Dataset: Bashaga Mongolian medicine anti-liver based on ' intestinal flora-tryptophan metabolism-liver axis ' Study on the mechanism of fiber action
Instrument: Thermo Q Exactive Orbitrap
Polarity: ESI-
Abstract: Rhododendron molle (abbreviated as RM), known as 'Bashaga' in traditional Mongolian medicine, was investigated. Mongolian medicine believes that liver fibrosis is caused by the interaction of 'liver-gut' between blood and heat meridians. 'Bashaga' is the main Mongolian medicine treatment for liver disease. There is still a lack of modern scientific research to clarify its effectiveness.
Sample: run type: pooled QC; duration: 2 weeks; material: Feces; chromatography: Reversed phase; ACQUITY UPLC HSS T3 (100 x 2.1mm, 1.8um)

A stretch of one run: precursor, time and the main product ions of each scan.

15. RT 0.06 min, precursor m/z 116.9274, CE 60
x=99.9244 y=999
x=100.9246 y=103
x=116.9272 y=154

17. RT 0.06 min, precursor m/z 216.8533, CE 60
x=61.9869 y=999
x=80.0969 y=26
x=96.8896 y=27
x=96.9029 y=22
x=99.9245 y=470
x=100.9246 y=43
x=116.9273 y=54
x=124.8900 y=919
x=125.0612 y=25

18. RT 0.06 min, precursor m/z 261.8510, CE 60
x=87.9239 y=195
x=99.9244 y=999
x=103.9184 y=113
x=131.0820 y=96

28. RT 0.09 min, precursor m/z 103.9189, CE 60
x=51.5590 y=42
x=67.3439 y=41
x=73.6932 y=44
x=87.9241 y=639
x=92.3424 y=84
x=103.9190 y=999

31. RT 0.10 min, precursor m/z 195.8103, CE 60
x=61.9869 y=190
x=103.9189 y=999
x=104.9195 y=11
x=152.8941 y=10

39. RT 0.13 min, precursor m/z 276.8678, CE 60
x=53.0243 y=441
x=61.9868 y=999
x=68.8905 y=464
x=122.8934 y=887
x=138.8875 y=791
x=166.8340 y=550
x=183.1088 y=555

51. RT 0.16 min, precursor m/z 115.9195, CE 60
x=97.9302 y=27
x=99.9244 y=999
x=115.9194 y=17

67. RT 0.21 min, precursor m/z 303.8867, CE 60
x=52.7081 y=345
x=76.2924 y=434
x=78.2908 y=445
x=83.4878 y=434
x=92.3423 y=999
x=103.0808 y=455
x=125.1553 y=408
x=135.5676 y=439
x=246.2459 y=518

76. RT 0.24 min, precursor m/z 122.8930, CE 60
x=52.3575 y=162
x=60.1866 y=159
x=63.2369 y=177
x=77.3323 y=162
x=79.1587 y=169
x=82.0256 y=173
x=87.9238 y=999
x=92.3428 y=270
x=94.3569 y=147

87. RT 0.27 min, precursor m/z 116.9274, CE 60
x=99.9244 y=999
x=100.9245 y=92
x=116.9272 y=178

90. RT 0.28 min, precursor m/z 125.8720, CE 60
x=63.5459 y=801
x=72.7330 y=999
x=72.9895 y=899
x=77.1411 y=997
x=77.3651 y=872
x=80.8257 y=909

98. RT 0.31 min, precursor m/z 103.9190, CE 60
x=51.2402 y=42
x=51.6691 y=40
x=61.3237 y=38
x=68.0142 y=48
x=69.7521 y=45
x=69.8065 y=41
x=87.9238 y=715
x=92.3437 y=65
x=103.9190 y=999

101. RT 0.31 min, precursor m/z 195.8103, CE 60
x=61.9870 y=194
x=103.9189 y=999
x=104.9193 y=17

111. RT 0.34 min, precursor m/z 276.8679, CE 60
x=57.3040 y=611
x=62.8032 y=488
x=66.1590 y=585
x=92.3436 y=999
x=99.8980 y=575
x=107.0803 y=537
x=214.0686 y=759

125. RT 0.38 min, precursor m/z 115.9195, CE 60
x=97.9302 y=14
x=99.9245 y=999

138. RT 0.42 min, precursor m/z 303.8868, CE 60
x=84.1223 y=589
x=88.5258 y=665
x=92.3441 y=999
x=210.6544 y=579
x=234.3674 y=638

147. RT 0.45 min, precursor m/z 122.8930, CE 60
x=61.4615 y=145
x=72.6742 y=157
x=81.3277 y=157
x=81.5514 y=164
x=87.9239 y=999
x=92.3432 y=315
x=111.7607 y=182

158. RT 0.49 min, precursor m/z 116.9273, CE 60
x=99.9244 y=999
x=100.9244 y=89
x=116.9273 y=161

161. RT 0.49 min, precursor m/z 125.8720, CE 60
x=54.9016 y=815
x=56.1987 y=824
x=58.1236 y=703
x=62.0137 y=824
x=65.3000 y=807
x=72.4905 y=999
x=77.3369 y=882

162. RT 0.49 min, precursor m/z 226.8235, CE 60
x=58.0552 y=195
x=61.9868 y=999
x=74.0902 y=168
x=148.9728 y=224
x=197.1951 y=212
x=218.0297 y=218

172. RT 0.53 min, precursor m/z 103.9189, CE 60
x=53.1196 y=46
x=65.2974 y=41
x=69.5012 y=47
x=85.9282 y=40
x=87.9239 y=678
x=92.3415 y=98
x=103.9190 y=999

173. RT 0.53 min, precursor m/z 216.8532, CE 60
x=53.9948 y=22
x=61.9869 y=999
x=99.9245 y=241
x=100.9251 y=27
x=124.8899 y=939

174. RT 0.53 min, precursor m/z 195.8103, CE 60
x=61.9869 y=184
x=103.9189 y=999
x=104.9194 y=16

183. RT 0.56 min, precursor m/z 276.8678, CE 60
x=67.9087 y=817
x=99.9492 y=999
x=101.1395 y=929
x=150.0735 y=859

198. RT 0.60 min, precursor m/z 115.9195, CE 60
x=60.1591 y=10
x=97.9301 y=23
x=99.9245 y=999

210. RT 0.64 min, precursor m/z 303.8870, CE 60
x=86.4439 y=552
x=92.3424 y=999
x=94.8209 y=511
x=124.2516 y=579
x=147.3984 y=498
x=189.8036 y=547
x=294.0155 y=607
x=294.0536 y=621

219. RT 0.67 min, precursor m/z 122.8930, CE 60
x=83.6871 y=227
x=87.9238 y=999
x=92.3437 y=308
x=108.3887 y=212
x=109.8351 y=253

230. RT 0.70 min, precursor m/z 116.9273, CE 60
x=99.9244 y=999
x=100.9244 y=80
x=116.9272 y=155

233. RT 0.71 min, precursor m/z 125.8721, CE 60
x=52.9803 y=728
x=91.0891 y=850
x=97.1284 y=837
x=112.9796 y=999

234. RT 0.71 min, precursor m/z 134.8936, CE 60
x=60.4942 y=637
x=71.5717 y=686
x=76.7453 y=773
x=81.5396 y=691
x=92.1263 y=844
x=92.3418 y=999
x=107.5274 y=830
x=117.9769 y=741

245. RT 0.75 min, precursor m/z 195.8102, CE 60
x=61.9870 y=203
x=96.9588 y=11
x=103.9189 y=999
x=104.9192 y=15

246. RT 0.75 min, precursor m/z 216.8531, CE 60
x=56.0621 y=12
x=61.9869 y=556
x=63.9910 y=17
x=99.9244 y=96
x=123.8933 y=29
x=124.8900 y=999
x=130.9768 y=15
x=139.0450 y=15
x=165.0322 y=15
x=188.1456 y=16

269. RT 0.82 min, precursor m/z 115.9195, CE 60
x=97.9298 y=14
x=99.9244 y=999

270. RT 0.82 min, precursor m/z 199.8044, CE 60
x=61.9868 y=999
x=114.9505 y=968
x=115.9505 y=479
x=172.8582 y=414

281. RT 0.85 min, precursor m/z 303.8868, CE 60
x=61.4153 y=690
x=67.8510 y=798
x=92.3419 y=999
x=101.5760 y=748
x=109.8418 y=910
x=220.4335 y=842
x=293.2258 y=812

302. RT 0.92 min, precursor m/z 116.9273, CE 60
x=99.9244 y=999
x=100.9245 y=81
x=116.9272 y=176

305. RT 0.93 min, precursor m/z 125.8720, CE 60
x=51.6497 y=572
x=55.7799 y=668
x=72.8916 y=672
x=73.5852 y=668
x=92.3421 y=999
x=92.7904 y=649
x=107.4434 y=719

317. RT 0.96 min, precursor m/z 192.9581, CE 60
x=61.9869 y=999
x=101.9236 y=21

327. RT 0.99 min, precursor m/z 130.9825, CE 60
x=58.9973 y=29
x=61.9869 y=472
x=74.9924 y=999
x=75.9931 y=144
x=93.0491 y=20
x=102.9873 y=171

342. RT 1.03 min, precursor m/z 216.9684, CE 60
x=50.8616 y=314
x=54.4684 y=328
x=61.0548 y=402
x=61.9867 y=420
x=70.2865 y=356
x=74.5916 y=357
x=90.4725 y=441
x=92.3407 y=595
x=112.6672 y=508
x=113.3894 y=462
x=132.9830 y=999
x=171.7571 y=440
x=200.3411 y=431
